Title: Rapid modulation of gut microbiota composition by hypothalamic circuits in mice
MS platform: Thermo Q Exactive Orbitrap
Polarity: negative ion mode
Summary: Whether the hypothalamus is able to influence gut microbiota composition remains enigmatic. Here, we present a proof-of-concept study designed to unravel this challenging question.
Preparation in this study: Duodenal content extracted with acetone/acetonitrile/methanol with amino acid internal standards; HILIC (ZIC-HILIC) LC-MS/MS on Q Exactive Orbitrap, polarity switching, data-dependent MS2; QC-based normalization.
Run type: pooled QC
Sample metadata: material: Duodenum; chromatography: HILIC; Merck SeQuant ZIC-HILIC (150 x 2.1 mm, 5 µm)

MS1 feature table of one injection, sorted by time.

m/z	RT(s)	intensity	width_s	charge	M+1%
138.8614	1692	4.3e4	141	-	-
94.0122	1692	3.8e4	45	-	-
247.9888	1692	3.8e4	45	-	-
173.0100	1692	3.3e4	26	-	-
146.0372	1692	3.2e4	23	-	-
362.9732	1692	3.1e4	35	-	-
187.0984	1692	2.4e4	23	-	-
188.8623	1695	4.5e5	240	-	-
182.9809	1695	2.3e5	122	-	-
182.8976	1695	1.3e5	176	-	-
320.8421	1695	6.0e4	157	-	-
417.8731	1695	5.4e4	64	-	-
169.8352	1695	3.3e4	39	-	-
160.9165	1695	3.3e4	26	-	-
141.8691	1698	5.1e5	266	-	-
197.8904	1698	2.5e5	298	-	-
186.8648	1698	1.4e5	138	-	-
265.8505	1698	1.1e5	93	-	-
63.9925	1698	1.0e5	26	-	-
305.8760	1698	8.1e4	58	-	-
181.9386	1698	7.6e4	128	-	-
157.0378	1698	5.4e4	128	-	-
163.9300	1698	5.4e4	218	-	-
139.8739	1698	4.4e4	186	-	-
229.0876	1698	3.7e4	86	-	-
191.8835	1698	2.6e4	39	-	-
170.8718	1702	2.9e5	202	-	-
190.8595	1702	2.6e5	243	-	-
61.9899	1702	7.8e4	42	-	-
162.8471	1702	7.6e4	29	-	-
195.0518	1702	4.7e4	103	-	-
138.9082	1702	4.1e4	99	-	-
164.0727	1702	3.8e4	112	-	-
91.0118	1705	1.1e5	42	-	-
187.8531	1705	9.4e4	32	-	-
221.8427	1705	8.8e4	115	-	-
127.8713	1705	5.1e4	112	-	-
262.8535	1705	5.1e4	141	-	-
125.0005	1705	3.1e4	42	-	-
218.8767	1708	3.2e5	170	-	-
